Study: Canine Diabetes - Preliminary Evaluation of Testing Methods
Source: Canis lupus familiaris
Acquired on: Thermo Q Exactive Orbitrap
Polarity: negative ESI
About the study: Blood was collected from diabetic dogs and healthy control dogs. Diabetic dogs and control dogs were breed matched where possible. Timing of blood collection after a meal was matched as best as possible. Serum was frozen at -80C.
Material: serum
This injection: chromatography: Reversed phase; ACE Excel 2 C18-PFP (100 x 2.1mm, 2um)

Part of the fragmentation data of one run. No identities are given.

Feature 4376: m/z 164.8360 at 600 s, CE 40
• 136.933;12.5
• 147.045;1.2
• 164.836;100.0

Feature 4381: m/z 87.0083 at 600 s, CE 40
• 59.013;7.9
• 71.579;7.0
• 82.570;6.5
• 87.008;100.0

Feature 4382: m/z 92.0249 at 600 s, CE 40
• 65.014;100.0
• 92.025;36.5

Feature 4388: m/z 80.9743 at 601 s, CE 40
• 60.035;86.5
• 67.344;72.6
• 67.452;100.0
• 68.088;83.2

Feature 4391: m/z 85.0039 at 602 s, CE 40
• 57.993;6.7
• 83.044;1.0
• 85.004;100.0

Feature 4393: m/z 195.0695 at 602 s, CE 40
• 92.084;35.3
• 93.034;11.2
• 96.960;100.0
• 130.992;13.1
• 135.009;10.5
• 181.002;33.5
• 195.070;33.6

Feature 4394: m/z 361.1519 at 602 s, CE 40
• 87.956;100.0
• 113.025;99.4
• 258.066;94.6
• 277.802;98.7
• 295.965;95.1
• 348.254;98.3
• 356.849;95.2

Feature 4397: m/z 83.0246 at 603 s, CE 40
• 68.001;2.0
• 83.025;100.0

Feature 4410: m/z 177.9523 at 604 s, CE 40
• 53.073;9.2
• 59.013;60.6
• 71.013;41.8
• 92.084;38.1
• 106.066;74.0
• 122.959;80.6
• 134.061;100.0
• 135.065;17.9
• 150.954;78.7
• 163.027;9.5

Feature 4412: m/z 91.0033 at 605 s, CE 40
• 56.695;81.2
• 62.344;94.8
• 68.635;85.1
• 70.492;83.9
• 70.548;87.6
• 71.469;91.9
• 83.548;83.7
• 83.853;100.0

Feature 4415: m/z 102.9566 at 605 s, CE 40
• 59.013;100.0
• 68.035;9.3
• 74.961;42.9
• 92.084;19.3

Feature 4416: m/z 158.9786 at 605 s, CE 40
• 88.084;5.0
• 92.336;4.8
• 95.342;4.6
• 102.988;100.0
• 130.983;84.1

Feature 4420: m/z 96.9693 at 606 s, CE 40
• 78.959;100.0
• 96.969;16.8

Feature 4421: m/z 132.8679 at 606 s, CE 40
• 65.014;2.1
• 78.958;2.8
• 91.030;2.0
• 92.084;2.9
• 96.969;7.3
• 98.071;1.6
• 132.868;100.0

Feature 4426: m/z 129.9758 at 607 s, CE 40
• 50.030;2.6
• 61.988;100.0
• 65.014;8.4
• 86.964;2.4
• 89.014;4.9

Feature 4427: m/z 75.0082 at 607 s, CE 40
• 59.390;3.0
• 66.168;3.1
• 66.978;3.4
• 73.290;2.9
• 75.008;100.0

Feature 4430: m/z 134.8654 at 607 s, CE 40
• 65.014;6.9
• 65.998;2.0
• 92.025;2.8
• 107.025;2.3
• 134.866;100.0

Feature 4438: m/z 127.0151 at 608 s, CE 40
• 82.946;33.9
• 92.083;100.0
• 127.015;38.2

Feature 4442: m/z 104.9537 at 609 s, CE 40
• 60.040;76.4
• 65.014;100.0
• 80.055;76.8
• 91.868;75.2

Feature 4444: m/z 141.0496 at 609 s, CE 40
• 82.954;4.9
• 83.025;4.3
• 86.077;2.6
• 97.060;100.0
• 103.001;2.2
• 141.049;28.4

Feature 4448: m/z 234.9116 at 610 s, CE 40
• 51.490;79.3
• 51.590;73.4
• 61.708;77.6
• 92.082;92.9
• 93.411;82.2
• 137.312;75.0
• 138.930;100.0
• 153.066;81.0
• 171.385;85.7
• 187.698;89.3

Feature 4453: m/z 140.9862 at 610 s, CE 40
• 82.954;3.2
• 83.025;4.7
• 92.083;12.0
• 97.060;100.0

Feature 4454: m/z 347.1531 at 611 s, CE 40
• 63.962;29.6
• 79.957;100.0
• 191.074;22.7
• 347.154;14.6

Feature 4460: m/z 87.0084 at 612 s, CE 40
• 59.815;6.1
• 63.399;6.1
• 64.126;6.5
• 72.044;6.1
• 87.008;100.0

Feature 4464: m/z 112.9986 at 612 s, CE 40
• 68.995;100.0

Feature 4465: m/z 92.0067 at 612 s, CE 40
• 65.014;100.0

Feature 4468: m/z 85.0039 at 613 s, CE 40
• 57.993;6.1
• 85.004;100.0

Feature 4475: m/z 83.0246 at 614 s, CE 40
• 68.001;1.0
• 83.025;100.0

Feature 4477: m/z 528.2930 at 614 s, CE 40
• 59.045;15.2
• 86.104;17.7
• 168.217;17.8
• 243.196;100.0
• 382.140;16.4
• 401.744;18.1

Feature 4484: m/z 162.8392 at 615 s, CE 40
• 59.008;5.2
• 82.040;7.4
• 92.086;6.3
• 118.993;64.1
• 121.052;26.7
• 162.839;100.0

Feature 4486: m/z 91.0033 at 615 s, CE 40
• 52.181;18.4
• 65.014;100.0
• 67.972;24.2
• 68.867;18.4

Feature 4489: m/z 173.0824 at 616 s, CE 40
• 90.971;5.5
• 118.966;95.0
• 146.961;100.0

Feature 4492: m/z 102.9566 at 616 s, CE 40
• 59.013;100.0
• 61.988;13.0
• 74.961;39.6
• 92.085;15.7
• 102.957;11.0

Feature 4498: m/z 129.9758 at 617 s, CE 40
• 57.029;2.4
• 61.988;100.0
• 65.014;4.6
• 89.014;3.3
• 91.977;2.5

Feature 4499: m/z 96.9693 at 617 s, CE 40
• 78.959;100.0
• 96.969;18.0

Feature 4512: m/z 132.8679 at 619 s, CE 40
• 78.959;2.8
• 96.969;6.8
• 132.868;100.0

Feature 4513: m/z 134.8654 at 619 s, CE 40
• 92.085;2.0
• 96.969;2.0
• 107.025;1.7
• 134.866;100.0

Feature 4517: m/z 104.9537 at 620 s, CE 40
• 50.986;42.3
• 51.266;38.3
• 51.516;43.9
• 63.143;43.6
• 65.723;42.8
• 65.727;40.7
• 92.085;100.0

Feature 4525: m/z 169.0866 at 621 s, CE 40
• 51.021;73.0
• 92.082;77.1
• 124.886;92.2
• 140.926;68.9
• 169.087;100.0

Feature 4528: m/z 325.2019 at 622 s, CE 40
• 52.174;12.9
• 66.570;13.1
• 67.000;12.1
• 92.084;100.0
• 95.179;15.2
• 169.086;52.1
• 227.420;15.8

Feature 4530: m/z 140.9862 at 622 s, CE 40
• 75.946;7.5
• 83.025;9.7
• 92.084;10.0
• 97.060;100.0
• 110.897;8.1

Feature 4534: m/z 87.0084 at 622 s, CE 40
• 53.337;6.2
• 68.417;6.3
• 71.366;6.5
• 87.008;100.0

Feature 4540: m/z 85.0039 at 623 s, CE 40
• 57.993;5.4
• 85.004;100.0

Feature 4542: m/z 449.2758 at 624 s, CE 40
• 58.579;33.8
• 72.561;33.2
• 92.085;100.0
• 222.201;31.8
• 332.861;34.5

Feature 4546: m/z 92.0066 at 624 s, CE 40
• 65.014;100.0

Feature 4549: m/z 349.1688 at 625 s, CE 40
• 52.932;16.5
• 63.962;69.7
• 79.957;81.4
• 92.085;100.0
• 221.085;20.1
• 269.214;29.3

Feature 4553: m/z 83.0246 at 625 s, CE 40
• 66.959;0.7
• 68.001;0.9
• 83.025;100.0

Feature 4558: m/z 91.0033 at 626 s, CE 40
• 52.805;53.2
• 55.921;53.1
• 65.014;100.0

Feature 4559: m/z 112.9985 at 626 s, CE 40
• 68.995;100.0

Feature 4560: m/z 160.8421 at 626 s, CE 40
• 59.013;8.5
• 73.029;18.9
• 85.029;6.5
• 104.986;8.6
• 119.905;5.0
• 132.991;6.0
• 133.052;5.9
• 160.842;100.0

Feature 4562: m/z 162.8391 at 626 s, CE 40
• 94.980;6.0
• 118.993;71.9
• 121.052;35.2
• 162.839;100.0

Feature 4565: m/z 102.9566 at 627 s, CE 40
• 59.013;100.0
• 61.988;15.1
• 74.961;40.4
• 87.925;13.0
• 92.084;19.3

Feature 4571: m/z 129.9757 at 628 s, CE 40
• 61.988;100.0
• 65.014;2.4
• 92.083;8.2
• 92.088;2.4

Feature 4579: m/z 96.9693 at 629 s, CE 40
• 78.959;100.0
• 96.969;16.4

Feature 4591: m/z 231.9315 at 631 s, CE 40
• 109.144;58.4
• 136.932;100.0
• 140.054;65.1
• 175.942;73.0

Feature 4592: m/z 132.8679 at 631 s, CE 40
• 65.014;1.5
• 91.030;2.1
• 96.969;2.2
• 106.041;2.1
• 132.868;100.0

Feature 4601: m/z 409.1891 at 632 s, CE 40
• 80.869;11.1
• 92.086;15.9
• 96.960;100.0
• 373.825;13.4
• 409.186;17.2

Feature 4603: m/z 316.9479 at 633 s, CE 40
• 56.047;20.2
• 78.958;19.3
• 112.986;100.0
• 143.090;73.4
• 186.992;23.5

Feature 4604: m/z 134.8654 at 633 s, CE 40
• 50.573;1.4
• 56.256;1.7
• 65.383;1.8
• 76.203;1.7
• 102.959;1.7
• 106.426;1.7
• 134.866;100.0

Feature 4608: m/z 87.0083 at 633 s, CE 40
• 87.008;100.0

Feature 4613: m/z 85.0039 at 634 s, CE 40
• 57.993;6.3
• 85.004;100.0

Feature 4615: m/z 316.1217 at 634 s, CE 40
• 60.080;7.7
• 61.979;8.7
• 72.003;18.7
• 92.082;14.1
• 112.986;20.5
• 143.090;100.0
• 147.171;8.6
• 162.024;17.0

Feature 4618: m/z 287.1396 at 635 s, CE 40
• 90.993;65.7
• 92.083;100.0
• 136.881;73.6
• 182.968;73.6
• 196.986;81.7

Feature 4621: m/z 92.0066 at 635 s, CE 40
• 65.014;100.0

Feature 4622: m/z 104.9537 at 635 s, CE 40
• 88.994;100.0

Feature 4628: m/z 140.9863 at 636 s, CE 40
• 54.987;14.2
• 72.993;15.1
• 82.954;25.1
• 83.025;30.4
• 89.073;14.1
• 97.042;14.7
• 97.060;100.0
• 113.117;13.9

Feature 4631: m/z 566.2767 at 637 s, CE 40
• 55.055;4.2
• 61.953;4.3
• 72.959;4.6
• 79.957;7.1
• 124.007;5.5
• 130.890;3.8
• 200.843;4.0
• 367.978;5.4
• 471.703;4.7
• 498.291;100.0

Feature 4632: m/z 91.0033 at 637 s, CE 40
• 65.014;100.0
• 74.061;24.3

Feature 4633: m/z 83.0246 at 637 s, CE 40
• 68.001;2.1
• 83.025;100.0

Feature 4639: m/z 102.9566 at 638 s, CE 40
• 58.958;11.5
• 59.013;100.0
• 74.961;55.9
• 91.924;10.5

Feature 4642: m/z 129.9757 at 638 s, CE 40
• 61.988;100.0
• 65.014;3.5
• 89.014;2.9

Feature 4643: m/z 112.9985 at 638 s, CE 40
• 68.995;100.0
• 84.990;2.0

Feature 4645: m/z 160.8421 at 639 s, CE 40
• 59.013;10.4
• 73.029;12.4
• 85.029;7.2
• 92.084;7.7
• 104.987;7.3
• 160.842;100.0

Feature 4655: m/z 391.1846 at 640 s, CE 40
• 67.901;4.0
• 78.958;100.0
• 79.957;7.2
• 80.965;9.8
• 92.084;9.8
• 96.969;5.0
• 111.842;3.9
• 306.818;4.2
• 391.186;18.7
